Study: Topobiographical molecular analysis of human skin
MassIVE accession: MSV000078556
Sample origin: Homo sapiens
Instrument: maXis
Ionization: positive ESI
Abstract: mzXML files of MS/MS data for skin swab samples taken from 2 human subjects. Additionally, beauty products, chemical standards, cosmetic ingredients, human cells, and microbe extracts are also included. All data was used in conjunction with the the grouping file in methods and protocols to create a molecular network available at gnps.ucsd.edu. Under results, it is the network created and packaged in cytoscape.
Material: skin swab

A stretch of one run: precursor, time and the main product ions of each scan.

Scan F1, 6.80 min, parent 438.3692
| 133.085 | 23 |
| 177.110 | 14 |
| 183.209 | 5 |
| 195.118 | 5 |
| 239.149 | 90 |
| 240.152 | 18 |
| 271.264 | 6 |
| 315.287 | 6 |
| 421.351 | 100 |
| 422.355 | 44 |
| 423.357 | 7 |

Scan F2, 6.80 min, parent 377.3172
| 89.058 | 7 |
| 105.034 | 7 |
| 106.035 | 5 |
| 107.069 | 5 |
| 113.132 | 6 |
| 114.134 | 5 |
| 123.119 | 5 |
| 127.142 | 7 |
| 133.085 | 46 |
| 134.092 | 5 |
| 138.044 | 5 |
| 149.061 | 6 |
| 177.091 | 10 |
| 177.113 | 16 |
| 183.101 | 6 |
| 183.211 | 7 |
| 195.062 | 6 |
| 195.121 | 100 |
| 196.124 | 14 |
| 227.187 | 5 |
| 271.265 | 7 |
| 313.209 | 6 |
| 337.108 | 5 |
| 341.256 | 5 |
| 346.702 | 6 |
| 357.363 | 5 |
| 361.286 | 5 |
| 375.292 | 5 |

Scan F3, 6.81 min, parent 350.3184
| 107.069 | 5 |
| 116.989 | 3 |
| 127.149 | 4 |
| 133.084 | 14 |
| 141.161 | 4 |
| 151.096 | 100 |
| 152.099 | 14 |
| 202.115 | 4 |
| 333.299 | 29 |
| 334.298 | 8 |

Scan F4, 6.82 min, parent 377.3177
| 95.084 | 7 |
| 108.074 | 6 |
| 113.095 | 6 |
| 113.133 | 7 |
| 128.056 | 7 |
| 128.076 | 6 |
| 129.057 | 7 |
| 130.997 | 6 |
| 133.085 | 29 |
| 137.041 | 7 |
| 141.166 | 6 |
| 149.022 | 12 |
| 151.094 | 17 |
| 152.101 | 6 |
| 165.073 | 8 |
| 177.112 | 29 |
| 183.214 | 7 |
| 195.122 | 100 |
| 196.127 | 13 |
| 213.036 | 8 |
| 227.232 | 11 |
| 250.112 | 6 |
| 270.208 | 6 |
| 272.261 | 6 |
| 321.206 | 8 |
| 337.105 | 7 |
| 356.195 | 8 |
| 359.256 | 6 |

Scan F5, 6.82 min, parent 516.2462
| 105.033 | 22 |
| 123.043 | 7 |
| 143.016 | 4 |
| 177.090 | 100 |
| 178.095 | 24 |
| 191.077 | 3 |
| 196.139 | 3 |
| 203.148 | 3 |
| 221.077 | 4 |
| 233.118 | 4 |
| 243.163 | 4 |
| 277.156 | 3 |
| 321.175 | 17 |
| 322.169 | 7 |
| 377.194 | 19 |
| 378.201 | 5 |
| 393.324 | 4 |
| 505.873 | 3 |
| 513.362 | 6 |
| 514.353 | 4 |

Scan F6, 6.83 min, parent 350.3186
| 113.133 | 5 |
| 127.152 | 3 |
| 133.085 | 9 |
| 151.096 | 100 |
| 152.096 | 10 |
| 153.101 | 4 |
| 183.210 | 7 |
| 311.255 | 4 |
| 333.299 | 17 |
| 334.298 | 13 |

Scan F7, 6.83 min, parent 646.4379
| 96.081 | 4 |
| 109.031 | 4 |
| 111.106 | 4 |
| 117.090 | 4 |
| 126.090 | 5 |
| 133.081 | 4 |
| 138.090 | 23 |
| 139.095 | 6 |
| 156.100 | 7 |
| 178.118 | 6 |
| 184.082 | 4 |
| 210.153 | 4 |
| 316.108 | 5 |
| 328.176 | 4 |
| 337.108 | 14 |
| 365.135 | 7 |
| 377.205 | 5 |
| 418.364 | 4 |
| 448.379 | 9 |
| 449.431 | 5 |
| 466.388 | 100 |
| 467.387 | 39 |
| 468.392 | 6 |
| 484.395 | 40 |
| 485.402 | 21 |
| 509.290 | 4 |
| 628.441 | 34 |
| 629.443 | 15 |

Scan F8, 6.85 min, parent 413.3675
| 105.071 | 18 |
| 107.083 | 7 |
| 115.052 | 6 |
| 121.100 | 14 |
| 131.084 | 9 |
| 139.111 | 6 |
| 139.150 | 6 |
| 145.100 | 8 |
| 149.134 | 9 |
| 151.155 | 7 |
| 157.101 | 8 |
| 159.116 | 24 |
| 173.129 | 7 |
| 177.125 | 7 |
| 200.046 | 6 |
| 213.163 | 12 |
| 243.210 | 10 |
| 254.197 | 6 |
| 255.208 | 18 |
| 273.224 | 9 |
| 276.275 | 6 |
| 283.241 | 6 |
| 325.283 | 8 |
| 332.179 | 7 |
| 395.367 | 100 |
| 396.369 | 29 |
| 397.379 | 11 |
| 411.363 | 9 |

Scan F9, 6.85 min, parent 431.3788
| 95.084 | 7 |
| 103.049 | 7 |
| 109.101 | 8 |
| 131.085 | 9 |
| 134.103 | 8 |
| 145.101 | 7 |
| 147.121 | 8 |
| 156.095 | 7 |
| 163.152 | 8 |
| 166.093 | 9 |
| 166.157 | 8 |
| 173.132 | 9 |
| 188.099 | 9 |
| 198.144 | 8 |
| 201.164 | 8 |
| 205.159 | 7 |
| 233.118 | 16 |
| 301.191 | 7 |
| 303.223 | 9 |
| 331.179 | 7 |
| 366.177 | 8 |
| 372.209 | 9 |
| 395.363 | 15 |
| 396.374 | 19 |
| 413.377 | 100 |
| 414.380 | 19 |
| 429.386 | 9 |
| 429.687 | 9 |

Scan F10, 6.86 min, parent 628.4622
| 105.068 | 10 |
| 147.073 | 10 |
| 153.071 | 10 |
| 163.072 | 8 |
| 199.155 | 10 |
| 210.092 | 10 |
| 215.177 | 8 |
| 243.158 | 8 |
| 268.984 | 12 |
| 297.167 | 11 |
| 312.175 | 9 |
| 312.258 | 11 |
| 325.206 | 13 |
| 345.248 | 9 |
| 353.270 | 9 |
| 380.277 | 8 |
| 395.368 | 24 |
| 396.236 | 13 |
| 413.376 | 100 |
| 414.379 | 44 |
| 415.373 | 11 |
| 431.381 | 24 |
| 575.406 | 9 |
| 590.398 | 9 |
| 613.359 | 9 |
| 625.326 | 13 |
| 626.402 | 13 |
| 628.471 | 10 |

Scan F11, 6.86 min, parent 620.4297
| 105.028 | 67 |
| 141.111 | 63 |
| 149.093 | 80 |
| 159.079 | 63 |
| 163.073 | 67 |
| 175.075 | 67 |
| 243.146 | 87 |
| 281.167 | 77 |
| 303.192 | 73 |
| 305.665 | 70 |
| 311.147 | 73 |
| 315.130 | 100 |
| 331.172 | 67 |
| 333.979 | 67 |
| 337.103 | 100 |
| 337.180 | 80 |
| 339.118 | 77 |
| 368.681 | 70 |
| 369.133 | 90 |
| 369.250 | 77 |
| 389.313 | 67 |
| 395.366 | 67 |
| 427.374 | 87 |
| 461.310 | 67 |
| 462.361 | 73 |
| 494.127 | 67 |
| 600.461 | 93 |
| 608.813 | 83 |

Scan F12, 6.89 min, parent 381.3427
| 105.069 | 42 |
| 115.056 | 30 |
| 117.072 | 26 |
| 121.099 | 36 |
| 133.100 | 70 |
| 142.076 | 26 |
| 142.945 | 26 |
| 145.100 | 100 |
| 147.120 | 42 |
| 159.117 | 67 |
| 171.120 | 28 |
| 173.134 | 41 |
| 174.139 | 24 |
| 183.120 | 26 |
| 191.179 | 26 |
| 195.130 | 28 |
| 197.227 | 26 |
| 201.161 | 34 |
| 215.177 | 48 |
| 233.227 | 44 |
| 241.192 | 52 |
| 255.209 | 37 |
| 257.214 | 29 |
| 273.257 | 40 |
| 275.277 | 35 |
| 287.266 | 46 |
| 297.253 | 41 |
| 301.281 | 34 |

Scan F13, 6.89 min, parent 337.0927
| 149.095 | 87 |
| 170.107 | 96 |
| 194.018 | 87 |
| 247.171 | 96 |
| 257.238 | 61 |
| 282.716 | 91 |
| 295.222 | 65 |
| 297.185 | 100 |
| 298.234 | 100 |
| 333.861 | 74 |
| 335.171 | 91 |
| 335.208 | 70 |

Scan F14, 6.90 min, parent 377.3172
| 91.054 | 5 |
| 107.070 | 5 |
| 133.084 | 24 |
| 134.086 | 6 |
| 142.074 | 6 |
| 151.151 | 6 |
| 157.104 | 6 |
| 159.114 | 6 |
| 169.009 | 5 |
| 177.113 | 10 |
| 178.116 | 5 |
| 195.121 | 100 |
| 228.102 | 5 |
| 239.181 | 5 |
| 247.143 | 5 |
| 251.040 | 5 |
| 271.245 | 5 |
| 275.195 | 5 |
| 281.243 | 9 |
| 282.243 | 10 |
| 285.135 | 5 |
| 306.901 | 5 |
| 335.193 | 6 |
| 342.693 | 6 |
| 357.194 | 5 |
| 360.300 | 7 |
| 361.324 | 5 |
| 375.207 | 8 |

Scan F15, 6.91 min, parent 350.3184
| 105.032 | 3 |
| 113.133 | 4 |
| 119.088 | 7 |
| 127.148 | 4 |
| 133.085 | 9 |
| 139.078 | 3 |
| 151.097 | 100 |
| 152.098 | 12 |
| 163.147 | 4 |
| 177.090 | 3 |
| 183.208 | 3 |
| 193.083 | 3 |
| 197.112 | 4 |
| 219.047 | 3 |
| 227.238 | 3 |
| 261.138 | 4 |
| 271.265 | 7 |
| 302.199 | 4 |
| 304.700 | 4 |
| 329.182 | 4 |
| 333.299 | 20 |
| 334.297 | 7 |
| 348.236 | 3 |
| 348.269 | 3 |

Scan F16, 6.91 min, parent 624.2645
| 105.033 | 29 |
| 106.035 | 9 |
| 119.087 | 6 |
| 121.097 | 9 |
| 127.110 | 6 |
| 139.113 | 6 |
| 141.109 | 6 |
| 155.105 | 6 |
| 163.074 | 100 |
| 164.077 | 17 |
| 171.003 | 6 |
| 199.150 | 11 |
| 221.115 | 13 |
| 222.116 | 9 |
| 235.115 | 6 |
| 311.259 | 12 |
| 337.101 | 23 |
| 338.105 | 8 |
| 369.132 | 7 |
| 427.177 | 19 |
| 428.170 | 8 |
| 435.321 | 8 |
| 591.406 | 8 |
| 607.250 | 7 |
| 620.435 | 7 |
| 621.441 | 8 |
| 622.019 | 12 |
| 622.455 | 6 |

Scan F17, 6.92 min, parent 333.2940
| 105.035 | 20 |
| 107.067 | 6 |
| 119.081 | 16 |
| 120.955 | 5 |
| 127.153 | 6 |
| 133.084 | 5 |
| 134.087 | 7 |
| 146.988 | 7 |
| 149.022 | 5 |
| 149.060 | 100 |
| 150.062 | 18 |
| 151.096 | 24 |
| 166.091 | 5 |
| 245.012 | 5 |
| 269.150 | 6 |
| 276.103 | 5 |
| 287.267 | 5 |
| 303.182 | 5 |
| 319.287 | 5 |
| 331.219 | 5 |
| 331.259 | 8 |

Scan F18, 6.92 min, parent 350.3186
| 101.065 | 3 |
| 107.074 | 4 |
| 113.134 | 3 |
| 133.085 | 15 |
| 151.096 | 100 |
| 152.100 | 10 |
| 179.054 | 3 |
| 183.213 | 6 |
| 333.298 | 33 |
| 334.302 | 7 |

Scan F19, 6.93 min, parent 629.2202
| 105.034 | 97 |
| 106.037 | 31 |
| 112.083 | 43 |
| 121.102 | 39 |
| 123.114 | 39 |
| 131.087 | 36 |
| 141.076 | 40 |
| 164.078 | 69 |
| 188.150 | 39 |
| 221.077 | 37 |
| 222.118 | 34 |
| 243.099 | 33 |
| 261.111 | 100 |
| 262.114 | 36 |
| 263.134 | 40 |
| 263.166 | 34 |
| 337.103 | 51 |
| 400.069 | 33 |
| 409.128 | 40 |
| 418.306 | 33 |
| 427.357 | 51 |
| 428.360 | 52 |
| 463.369 | 33 |
| 468.416 | 39 |
| 498.490 | 40 |
| 506.114 | 36 |
| 530.153 | 34 |
| 623.892 | 37 |

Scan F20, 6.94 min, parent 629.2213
| 109.099 | 18 |
| 119.084 | 18 |
| 141.113 | 32 |
| 163.075 | 100 |
| 164.077 | 40 |
| 166.082 | 18 |
| 197.171 | 20 |
| 229.181 | 18 |
| 256.233 | 19 |
| 261.106 | 43 |
| 295.197 | 17 |
| 325.190 | 26 |
| 325.269 | 21 |
| 337.107 | 29 |
| 338.108 | 46 |
| 370.128 | 23 |
| 399.071 | 18 |
| 428.368 | 24 |
| 446.351 | 30 |
| 447.394 | 26 |
| 448.387 | 20 |
| 464.375 | 17 |
| 468.400 | 24 |
| 551.289 | 22 |
| 551.480 | 23 |
| 578.630 | 21 |
| 609.829 | 18 |
| 626.895 | 25 |

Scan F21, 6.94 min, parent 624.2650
| 105.034 | 34 |
| 105.069 | 4 |
| 106.034 | 7 |
| 137.130 | 4 |
| 145.102 | 4 |
| 149.105 | 4 |
| 163.075 | 100 |
| 164.078 | 18 |
| 187.029 | 5 |
| 187.156 | 4 |
| 221.117 | 15 |
| 223.148 | 4 |
| 277.143 | 4 |
| 279.144 | 4 |
| 311.253 | 7 |
| 333.289 | 4 |
| 337.103 | 18 |
| 338.104 | 6 |
| 369.133 | 8 |
| 370.140 | 11 |
| 417.304 | 5 |
| 427.178 | 14 |
| 427.352 | 13 |
| 445.363 | 10 |
| 455.199 | 4 |
| 489.247 | 4 |
| 620.448 | 5 |
| 622.030 | 7 |

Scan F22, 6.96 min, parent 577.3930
| 107.082 | 8 |
| 108.090 | 9 |
| 113.977 | 7 |
| 119.085 | 7 |
| 163.968 | 8 |
| 185.152 | 9 |
| 187.110 | 8 |
| 221.147 | 8 |
| 232.125 | 9 |
| 255.155 | 8 |
| 267.161 | 14 |
| 285.173 | 10 |
| 286.234 | 8 |
| 303.186 | 12 |
| 325.208 | 8 |
| 337.103 | 13 |
| 397.344 | 81 |
| 398.349 | 36 |
| 399.358 | 8 |
| 414.132 | 8 |
| 415.357 | 25 |
| 416.367 | 24 |
| 417.357 | 9 |
| 428.744 | 10 |
| 495.370 | 14 |
| 513.383 | 12 |
| 539.343 | 9 |
| 575.408 | 100 |

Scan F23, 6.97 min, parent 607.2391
| 105.032 | 54 |
| 147.118 | 8 |
| 161.135 | 10 |
| 163.013 | 9 |
| 163.075 | 100 |
| 164.082 | 10 |
| 165.093 | 10 |
| 197.140 | 11 |
| 204.966 | 8 |
| 221.115 | 30 |
| 237.218 | 8 |
| 265.085 | 8 |
| 277.201 | 8 |
| 297.156 | 8 |
| 312.147 | 10 |
| 349.109 | 9 |
| 365.128 | 12 |
| 394.375 | 8 |
| 399.302 | 9 |
| 411.358 | 8 |
| 420.346 | 8 |
| 427.175 | 21 |
| 428.369 | 9 |
| 429.370 | 12 |
| 441.304 | 8 |
| 563.334 | 9 |
| 600.921 | 9 |
| 604.401 | 14 |

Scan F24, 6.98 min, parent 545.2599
| 107.087 | 44 |
| 109.099 | 46 |
| 133.026 | 46 |
| 147.044 | 50 |
| 159.082 | 46 |
| 171.091 | 44 |
| 178.998 | 48 |
| 206.103 | 50 |
| 216.153 | 48 |
| 250.221 | 44 |
| 270.885 | 46 |
| 273.179 | 90 |
| 313.276 | 50 |
| 320.282 | 50 |
| 337.107 | 100 |
| 344.219 | 44 |
| 377.259 | 44 |
| 391.214 | 46 |
| 401.163 | 46 |
| 402.749 | 54 |
| 425.328 | 48 |
| 434.195 | 46 |
| 451.486 | 46 |
| 470.339 | 50 |
| 491.376 | 50 |
| 492.379 | 46 |
| 507.382 | 46 |
| 543.398 | 46 |

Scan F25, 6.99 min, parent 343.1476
| 105.034 | 43 |
| 106.036 | 8 |
| 111.083 | 8 |
| 121.111 | 8 |
| 132.097 | 7 |
| 154.022 | 10 |
| 163.075 | 100 |
| 164.075 | 14 |
| 179.048 | 7 |
| 199.144 | 6 |
| 201.148 | 11 |
| 203.176 | 7 |
| 205.202 | 11 |
| 209.186 | 9 |
| 212.903 | 10 |
| 229.034 | 8 |
| 233.232 | 6 |
| 281.274 | 7 |
| 283.131 | 7 |
| 286.173 | 7 |
| 296.233 | 7 |
| 297.222 | 7 |
| 307.270 | 18 |
| 308.264 | 15 |
| 319.049 | 6 |
| 326.194 | 8 |
| 340.265 | 12 |
| 341.270 | 7 |

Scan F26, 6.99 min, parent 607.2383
| 105.033 | 43 |
| 111.117 | 7 |
| 115.053 | 7 |
| 137.099 | 8 |
| 143.085 | 9 |
| 161.132 | 7 |
| 163.075 | 100 |
| 179.107 | 7 |
| 181.116 | 7 |
| 188.011 | 9 |
| 197.122 | 8 |
| 221.116 | 11 |
| 265.208 | 7 |
| 273.174 | 7 |
| 299.262 | 7 |
| 303.230 | 8 |
| 371.293 | 8 |
| 393.354 | 9 |
| 419.771 | 7 |
| 420.334 | 9 |
| 427.353 | 11 |
| 429.370 | 7 |
| 436.373 | 8 |
| 445.372 | 11 |
| 448.379 | 12 |
| 599.854 | 7 |
| 604.391 | 9 |
| 605.355 | 7 |

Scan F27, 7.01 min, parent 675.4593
| 149.060 | 13 |
| 151.112 | 8 |
| 167.105 | 6 |
| 171.104 | 7 |
| 174.042 | 6 |
| 185.130 | 6 |
| 214.110 | 8 |
| 221.133 | 7 |
| 245.187 | 7 |
| 253.212 | 6 |
| 263.229 | 6 |
| 311.172 | 6 |
| 329.322 | 7 |
| 337.104 | 41 |
| 338.099 | 10 |
| 344.149 | 7 |
| 361.350 | 6 |
| 365.135 | 100 |
| 366.137 | 13 |
| 375.192 | 7 |
| 401.221 | 6 |
| 484.356 | 7 |
| 494.357 | 7 |
| 529.361 | 6 |
| 643.733 | 7 |
| 656.533 | 6 |
| 662.435 | 7 |
| 673.479 | 7 |

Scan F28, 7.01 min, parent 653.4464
| 126.108 | 4 |
| 127.144 | 4 |
| 129.052 | 5 |
| 133.087 | 7 |
| 144.074 | 6 |
| 155.132 | 7 |
| 177.111 | 8 |
| 207.138 | 5 |
| 221.150 | 5 |
| 275.268 | 5 |
| 311.254 | 7 |
| 324.105 | 5 |
| 331.183 | 5 |
| 337.105 | 100 |
| 338.108 | 25 |
| 341.160 | 5 |
| 355.280 | 4 |
| 362.126 | 5 |
| 365.129 | 10 |
| 368.155 | 4 |
| 396.886 | 5 |
| 399.270 | 5 |
| 401.215 | 5 |
| 496.291 | 6 |
| 557.261 | 5 |
| 619.416 | 6 |
| 635.582 | 5 |
| 651.434 | 8 |

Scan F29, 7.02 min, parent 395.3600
| 115.051 | 8 |
| 117.070 | 9 |
| 119.084 | 10 |
| 131.086 | 10 |
| 133.085 | 20 |
| 139.147 | 8 |
| 145.101 | 9 |
| 147.117 | 10 |
| 157.098 | 11 |
| 159.115 | 9 |
| 161.130 | 7 |
| 173.134 | 8 |
| 177.109 | 12 |
| 195.122 | 91 |
| 196.124 | 13 |
| 199.153 | 6 |
| 227.178 | 6 |
| 241.191 | 7 |
| 255.207 | 12 |
| 263.282 | 6 |
| 281.247 | 7 |
| 297.250 | 8 |
| 301.290 | 7 |
| 377.325 | 55 |
| 378.329 | 22 |
| 385.217 | 6 |
| 393.346 | 6 |
| 395.365 | 100 |

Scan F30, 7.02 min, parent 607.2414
| 105.033 | 32 |
| 105.072 | 9 |
| 106.034 | 9 |
| 109.103 | 10 |
| 133.081 | 14 |
| 147.978 | 8 |
| 163.075 | 100 |
| 164.082 | 9 |
| 175.109 | 8 |
| 199.144 | 9 |
| 221.111 | 18 |
| 229.193 | 8 |
| 241.155 | 9 |
| 243.146 | 9 |
| 252.289 | 8 |
| 252.984 | 8 |
| 256.233 | 9 |
| 267.064 | 8 |
| 267.223 | 8 |
| 317.213 | 8 |
| 334.153 | 8 |
| 348.140 | 8 |
| 395.360 | 27 |
| 425.157 | 8 |
| 428.164 | 8 |
| 430.970 | 11 |
| 551.532 | 8 |
| 571.386 | 8 |
